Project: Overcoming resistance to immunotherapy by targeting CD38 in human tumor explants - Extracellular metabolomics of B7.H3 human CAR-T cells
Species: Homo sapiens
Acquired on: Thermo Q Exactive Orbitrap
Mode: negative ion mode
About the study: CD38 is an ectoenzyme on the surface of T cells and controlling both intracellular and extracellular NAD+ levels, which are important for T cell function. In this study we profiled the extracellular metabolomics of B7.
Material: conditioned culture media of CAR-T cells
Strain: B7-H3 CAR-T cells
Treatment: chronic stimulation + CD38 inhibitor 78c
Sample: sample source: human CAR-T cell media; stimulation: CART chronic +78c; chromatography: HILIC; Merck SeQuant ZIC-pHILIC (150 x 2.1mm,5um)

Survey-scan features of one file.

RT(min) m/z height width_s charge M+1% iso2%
9.18 145.050 3.8e5 30 - - -
9.18 393.101 3.5e5 8 - - -
9.18 403.102 3.5e5 10 - - -
9.18 633.133 3.5e5 7 - - -
9.18 553.160 2.8e5 14 - - -
9.18 473.238 2.6e5 9 - - -
9.18 265.019 2.6e5 14 - - -
9.18 391.068 2.6e5 11 - - -
9.18 167.035 2.5e5 13 - - -
9.18 157.031 2.3e5 10 - - -
9.18 559.132 2.1e5 8 - - -
9.18 136.040 1.8e5 32 - - -
9.18 394.103 1.7e5 8 - - -
9.18 185.045 1.5e5 8 - - -
9.20 175.061 1.0e6 9 - - -
9.20 245.030 9.9e5 21 1 13 -
9.20 335.094 7.4e5 14 - - -
9.20 367.081 7.2e5 14 - - -
9.20 227.064 6.3e5 10 - - -
9.20 548.058 3.0e5 10 - - -
9.20 417.187 3.0e5 11 - - -
9.20 385.091 2.9e5 7 - - -
9.20 164.056 2.8e5 24 - - -
9.20 139.040 2.7e5 20 - - -
9.20 349.077 2.5e5 17 - - -
9.20 416.178 2.1e5 10 - - -
9.20 347.107 2.0e5 7 - - -
9.20 140.071 2.0e5 18 - - -
9.20 170.045 1.9e5 16 - - -
9.20 427.126 1.7e5 9 - - -
9.20 171.139 1.6e5 47 - - -
9.20 324.082 1.5e5 7 - - -
9.20 138.056 1.5e5 25 - - -
9.22 535.155 1.1e6 9 1 18 -
9.22 203.020 7.4e5 14 - - -
9.22 549.055 6.3e5 9 - - -
9.22 227.103 5.7e5 13 - - -
9.22 123.008 5.3e5 32 - - -
9.22 141.019 4.8e5 37 - - -
9.22 378.085 4.6e5 10 - - -
9.22 397.079 3.4e5 34 - - -
9.22 333.063 3.0e5 11 - - -
9.22 703.209 2.9e5 8 - - -
9.22 396.095 2.5e5 8 - - -
9.22 349.094 2.4e5 13 - - -
9.22 438.983 2.2e5 14 - - -
9.22 433.079 2.0e5 11 - - -
9.22 109.029 1.9e5 29 - - -
9.22 352.077 1.8e5 8 - - -
9.22 417.051 1.7e5 10 - - -
9.22 571.149 1.6e5 7 - - -
9.22 199.170 1.5e5 10 - - -
9.22 276.072 1.5e5 8 - - -
9.22 188.019 1.5e5 18 - - -
9.24 495.163 1.0e6 7 1 28 -
9.24 142.998 9.8e5 7 - - -
9.24 320.067 6.7e5 11 - - -
9.24 494.167 3.1e5 5 - - -
9.24 332.114 2.7e5 6 - - -
9.24 395.111 2.4e5 7 - - -
9.24 371.071 2.1e5 7 - - -
9.24 503.145 2.0e5 13 - - -
9.26 319.026 1.2e6 8 - - -
9.26 333.110 1.1e6 8 - - -
9.26 99.045 8.2e5 31 - - -
9.26 230.066 6.8e5 10 - - -
9.26 649.216 4.3e5 9 - - -
9.26 87.045 3.7e5 33 - - -
9.26 281.027 3.0e5 9 - - -
9.26 143.107 2.9e5 460 - - -
9.26 174.012 2.8e5 23 - - -
9.26 449.121 2.5e5 8 - - -
9.26 93.034 2.3e5 22 - - -
9.26 151.040 2.2e5 31 - - -
9.26 156.066 2.0e5 22 - - -
9.26 166.051 2.0e5 28 - - -
9.26 212.056 2.0e5 9 - - -
9.26 365.089 1.8e5 13 - - -
9.26 665.190 1.8e5 7 - - -
9.26 551.126 1.7e5 9 - - -
9.26 154.051 1.7e5 25 - - -
9.26 377.088 1.5e5 5 - - -
9.28 378.072 1.5e6 11 - - -
9.28 382.103 1.4e6 8 - - -
9.28 109.040 1.1e6 13 - - -
9.28 329.086 9.7e5 10 - - -
9.28 165.019 9.3e5 17 - - -
9.28 125.035 6.7e5 13 - - -
9.28 247.093 6.3e5 10 - - -
9.28 459.169 5.4e5 10 1 35 -
9.28 101.072 5.3e5 11 - - -
9.28 300.120 4.6e5 13 - - -
9.28 163.113 3.8e5 406 - - -
9.28 229.043 3.1e5 9 - - -
9.28 187.072 3.0e5 13 - - -
9.28 283.263 2.9e5 48 - - -
9.28 627.221 2.8e5 6 - - -
9.28 361.058 2.5e5 16 - - -
9.28 454.136 2.3e5 11 - - -
9.28 171.012 2.2e5 18 - - -
9.28 356.149 2.1e5 11 - - -
9.28 185.041 1.9e5 9 - - -
9.28 435.142 1.8e5 8 - - -
9.28 217.083 1.7e5 6 - - -
9.28 245.012 1.6e5 10 - - -
9.28 298.028 1.5e5 6 - - -
9.30 291.130 1.3e6 8 - - -
9.30 126.056 4.8e5 29 - - -
9.30 188.104 3.7e5 8 - - -
9.30 497.137 3.7e5 10 - - -
9.30 294.993 2.8e5 15 - - -
9.30 173.045 2.7e5 23 - - -
9.30 245.077 2.3e5 9 - - -
9.30 307.077 2.2e5 7 - - -
9.30 126.019 2.1e5 25 - - -
9.30 205.017 2.1e5 11 - - -
9.32 145.054 8.5e5 13 - - -
9.32 299.024 7.2e5 8 - - -
9.32 121.029 6.8e5 90 - - -
9.32 183.017 6.1e5 11 - - -
9.32 267.047 4.7e5 10 - - -
9.32 215.067 4.3e5 13 - - -
9.32 377.002 2.7e5 7 - - -
9.32 207.036 2.3e5 17 - - -
9.32 125.899 2.1e5 10 - - -
9.32 460.109 1.7e5 7 - - -
9.32 168.015 1.6e5 11 - - -
9.32 210.982 1.5e5 14 - - -
9.32 529.057 1.4e5 11 - - -
9.33 337.088 1.4e6 7 1 11 -
9.33 293.098 1.4e6 11 1 14 -
9.33 487.177 4.8e5 6 - - -
9.33 259.056 3.9e5 14 - - -
9.33 218.066 3.9e5 11 - - -
9.33 117.036 2.2e5 9 - - -
9.33 635.200 1.7e5 6 - - -
9.35 82.030 1.1e6 16 - - -
9.35 292.058 8.1e5 7 - - -
9.35 311.109 6.3e5 11 - - -
9.35 100.040 5.8e5 22 - - -
9.35 467.148 5.4e5 7 - - -
9.35 108.045 5.0e5 36 - - -
9.35 257.077 4.9e5 8 - - -
9.35 342.067 3.5e5 7 - - -
9.35 371.082 3.3e5 17 - - -
9.35 164.035 2.0e5 13 - - -
9.35 289.067 2.0e5 11 - - -
9.35 203.067 1.7e5 11 - - -
9.35 193.023 1.6e5 16 - - -
9.35 242.012 1.5e5 13 - - -
9.37 266.087 1.5e6 13 1 12 -
9.37 253.001 6.8e5 17 - - -
9.37 343.076 6.3e5 9 - - -
9.37 123.902 4.7e5 39 - - -
9.37 189.003 4.1e5 14 - - -
9.37 357.026 3.7e5 9 - - -
9.37 208.985 3.4e5 14 - - -
9.37 315.071 2.5e5 8 - - -
9.37 358.058 1.8e5 9 - - -
9.39 175.031 1.1e6 15 - - -
9.39 124.040 8.5e5 280 - - -
9.39 175.086 4.1e5 8 - - -
9.39 319.047 3.8e5 12 - - -
9.39 175.011 3.4e5 8 - - -
9.39 234.991 2.7e5 15 - - -
9.39 355.979 2.6e5 15 - - -
9.39 175.041 2.4e5 8 - - -
9.39 348.062 2.3e5 8 - - -
9.39 432.673 1.5e5 17 - - -
9.41 305.062 1.0e6 10 1 18 -
9.41 201.021 7.4e5 13 - - -
9.41 278.001 5.2e5 12 - - -
9.41 300.039 5.0e5 10 - - -
9.41 278.042 3.0e5 9 - - -
9.41 111.020 2.9e5 8 - - -
9.41 329.031 2.8e5 9 - - -
9.41 200.024 2.1e5 10 - - -
9.41 169.002 1.8e5 12 - - -
9.41 345.025 1.8e5 9 - - -
9.41 372.030 1.7e5 9 - - -
9.41 238.020 1.6e5 14 - - -
9.41 333.027 1.6e5 21 - - -
9.43 341.108 1.2e6 13 1 15 -
9.43 347.042 8.2e5 10 1 15 -
9.43 374.041 6.8e5 9 - - -
9.43 316.035 6.1e5 12 - - -
9.43 95.025 4.8e5 10 - - -
9.43 365.036 4.2e5 14 - - -
9.43 373.038 4.0e5 9 - - -
9.43 374.053 2.9e5 9 - - -
9.43 453.132 2.9e5 9 - - -
9.43 301.055 2.7e5 8 - - -
9.43 322.021 2.3e5 7 - - -
9.43 355.051 1.9e5 14 - - -
9.43 391.051 1.7e5 13 - - -
9.43 307.030 1.7e5 17 - - -
9.43 442.120 1.6e5 10 - - -
9.45 339.056 9.9e5 12 1 14 -
9.45 166.054 9.2e5 109 - - -
9.45 356.975 9.1e5 15 1 17 -
